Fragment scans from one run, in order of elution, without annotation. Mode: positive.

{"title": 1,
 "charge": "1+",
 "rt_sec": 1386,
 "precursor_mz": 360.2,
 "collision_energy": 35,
 "data": [[273.2, 100], [188.1, 82], [231.1, 56], [159.1, 51], [205.1, 44], [274.2, 31], [255.2, 29], [185.0, 25], [187.1, 23], [132.1, 21]]}

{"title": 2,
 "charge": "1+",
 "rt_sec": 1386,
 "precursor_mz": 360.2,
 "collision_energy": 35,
 "data": [[274.2, 100], [188.1, 77], [189.1, 72], [232.2, 43], [160.2, 39], [275.3, 37], [273.2, 36], [206.1, 35], [256.2, 31], [187.3, 22]]}

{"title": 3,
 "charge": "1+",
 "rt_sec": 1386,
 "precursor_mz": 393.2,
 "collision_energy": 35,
 "data": [[374.9, 100], [145.0, 100], [356.9, 31], [127.0, 25], [339.1, 7], [249.0, 4], [231.1, 4], [187.1, 3]]}

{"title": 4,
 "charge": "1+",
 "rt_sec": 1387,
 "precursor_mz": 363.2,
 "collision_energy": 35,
 "data": [[189.1, 100], [275.2, 84], [161.1, 48], [233.2, 39], [257.2, 30], [207.2, 26], [187.1, 23], [274.4, 21], [133.1, 18], [188.1, 14]]}

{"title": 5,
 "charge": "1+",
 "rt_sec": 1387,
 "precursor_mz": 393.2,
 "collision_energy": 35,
 "data": [[145.0, 100], [375.0, 81], [356.9, 41], [127.0, 27], [374.4, 15], [339.1, 8], [231.1, 5], [248.9, 4]]}

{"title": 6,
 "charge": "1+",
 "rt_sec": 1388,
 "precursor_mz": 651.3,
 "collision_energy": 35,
 "data": [[633.2, 100], [605.2, 9]]}

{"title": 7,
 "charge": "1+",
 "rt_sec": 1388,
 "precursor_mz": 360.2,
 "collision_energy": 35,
 "data": [[273.1, 100], [188.2, 66], [231.2, 50], [159.2, 46], [205.1, 34], [187.1, 27], [255.2, 25], [185.2, 22], [132.1, 17], [301.2, 16]]}

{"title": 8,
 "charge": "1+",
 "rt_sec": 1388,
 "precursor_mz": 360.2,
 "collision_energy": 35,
 "data": [[273.2, 100], [188.2, 78], [159.1, 54], [231.1, 51], [205.1, 41], [274.2, 29], [187.1, 24], [255.1, 21], [185.1, 20], [256.2, 18]]}

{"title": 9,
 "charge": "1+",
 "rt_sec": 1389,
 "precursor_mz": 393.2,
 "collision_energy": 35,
 "data": [[145.0, 100], [374.9, 70], [357.1, 38], [127.0, 29], [339.1, 8], [356.5, 7], [374.2, 5], [231.0, 5], [187.0, 3], [248.9, 3]]}

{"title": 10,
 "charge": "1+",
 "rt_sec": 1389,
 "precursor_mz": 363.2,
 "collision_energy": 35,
 "data": [[275.3, 100], [189.1, 85], [233.2, 49], [161.1, 44], [257.2, 42], [207.1, 38], [187.1, 21], [133.1, 17], [303.2, 15], [131.2, 10]]}

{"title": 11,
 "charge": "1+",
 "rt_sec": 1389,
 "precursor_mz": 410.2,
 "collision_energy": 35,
 "data": [[392.8, 100]]}

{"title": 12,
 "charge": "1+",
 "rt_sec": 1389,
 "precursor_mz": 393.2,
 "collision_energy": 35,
 "data": [[375.0, 100], [145.0, 84], [356.9, 51], [376.1, 22], [127.1, 21], [374.3, 14], [231.1, 8], [358.2, 7], [384.1, 6], [339.1, 6]]}

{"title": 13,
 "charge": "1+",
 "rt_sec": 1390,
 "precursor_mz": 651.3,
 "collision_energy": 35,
 "data": [[633.1, 100], [605.3, 8], [498.2, 5], [615.3, 4]]}

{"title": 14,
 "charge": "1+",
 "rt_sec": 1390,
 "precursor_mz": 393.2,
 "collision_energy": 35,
 "data": [[145.0, 100], [374.9, 71], [357.1, 42], [127.1, 28], [339.2, 7], [231.1, 6], [356.3, 4], [248.9, 4], [187.1, 4]]}

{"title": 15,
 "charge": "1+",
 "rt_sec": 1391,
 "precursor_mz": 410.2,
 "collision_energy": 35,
 "data": [[392.8, 100]]}

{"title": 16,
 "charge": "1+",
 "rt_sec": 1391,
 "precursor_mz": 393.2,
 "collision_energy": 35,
 "data": [[145.0, 100], [375.0, 90], [376.0, 75], [357.0, 43], [127.0, 31], [146.0, 31], [358.0, 22], [231.2, 8], [340.3, 6], [379.7, 5]]}

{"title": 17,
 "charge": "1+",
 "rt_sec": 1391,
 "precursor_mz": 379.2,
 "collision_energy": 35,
 "data": [[319.2, 100], [177.1, 13], [205.1, 9], [223.1, 7], [159.1, 6], [318.3, 5]]}

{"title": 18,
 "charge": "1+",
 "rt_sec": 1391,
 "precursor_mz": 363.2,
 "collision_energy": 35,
 "data": [[189.1, 100], [275.2, 100], [257.3, 52], [161.1, 47], [207.0, 42], [233.0, 35], [133.1, 19], [187.1, 17], [303.1, 15], [131.0, 11]]}

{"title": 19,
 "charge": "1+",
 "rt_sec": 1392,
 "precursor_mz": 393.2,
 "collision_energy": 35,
 "data": [[145.0, 100], [374.9, 69], [357.0, 43], [127.0, 25], [339.1, 8], [231.1, 5], [249.0, 4], [187.1, 3]]}

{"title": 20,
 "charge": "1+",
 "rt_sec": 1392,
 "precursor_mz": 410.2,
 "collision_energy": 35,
 "data": [[392.8, 100]]}

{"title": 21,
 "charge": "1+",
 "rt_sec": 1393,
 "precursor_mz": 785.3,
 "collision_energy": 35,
 "data": [[767.3, 100], [749.2, 12], [629.2, 7], [723.8, 6], [673.6, 6], [479.1, 5], [757.2, 5]]}

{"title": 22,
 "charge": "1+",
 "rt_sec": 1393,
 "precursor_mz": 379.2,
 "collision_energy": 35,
 "data": [[319.2, 100], [318.4, 14], [177.1, 12], [223.2, 9], [205.1, 9], [159.1, 8]]}

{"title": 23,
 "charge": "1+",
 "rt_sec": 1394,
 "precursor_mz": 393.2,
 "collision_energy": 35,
 "data": [[145.0, 100], [375.0, 61], [356.9, 46], [127.1, 28], [374.4, 11], [339.0, 8], [231.2, 4], [187.1, 4], [249.0, 3]]}

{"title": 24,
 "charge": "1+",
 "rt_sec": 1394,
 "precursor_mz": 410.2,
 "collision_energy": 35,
 "data": [[392.9, 100], [392.2, 14]]}

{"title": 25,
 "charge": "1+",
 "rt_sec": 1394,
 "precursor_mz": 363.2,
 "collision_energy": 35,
 "data": [[275.2, 100], [189.2, 74], [257.1, 74], [161.0, 38], [207.1, 24], [233.1, 19], [133.2, 16], [303.2, 14], [131.0, 12], [317.3, 9]]}

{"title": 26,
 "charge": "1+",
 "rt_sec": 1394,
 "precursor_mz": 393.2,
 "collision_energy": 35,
 "data": [[374.9, 100], [145.0, 78], [356.9, 38], [376.0, 27], [127.0, 20], [145.9, 7], [358.1, 7], [379.5, 6], [384.3, 6], [186.9, 5]]}

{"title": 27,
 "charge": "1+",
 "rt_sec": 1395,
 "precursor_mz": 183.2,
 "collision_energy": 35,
 "data": [[101.1, 100], [102.1, 99], [74.0, 15], [75.1, 8]]}

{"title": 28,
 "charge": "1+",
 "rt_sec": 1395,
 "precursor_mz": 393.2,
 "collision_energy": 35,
 "data": [[145.0, 100], [374.9, 62], [356.9, 44], [127.1, 23], [374.3, 8], [339.0, 8], [231.0, 4]]}

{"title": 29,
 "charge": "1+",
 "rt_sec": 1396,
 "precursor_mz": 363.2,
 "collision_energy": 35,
 "data": [[275.2, 100], [257.1, 75], [189.1, 73], [161.1, 39], [207.2, 22], [133.2, 17], [131.1, 16], [233.2, 15], [317.3, 13], [303.2, 12]]}

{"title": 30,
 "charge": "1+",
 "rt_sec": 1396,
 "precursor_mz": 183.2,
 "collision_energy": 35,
 "data": [[101.1, 100], [102.1, 95], [74.1, 14], [75.1, 7]]}

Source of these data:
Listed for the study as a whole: Physcomitrium patens, blank sample
Mass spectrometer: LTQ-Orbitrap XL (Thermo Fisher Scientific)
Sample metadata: tissue: gametophore; organism: Physcomitrium patens; strain: Gransden
Study: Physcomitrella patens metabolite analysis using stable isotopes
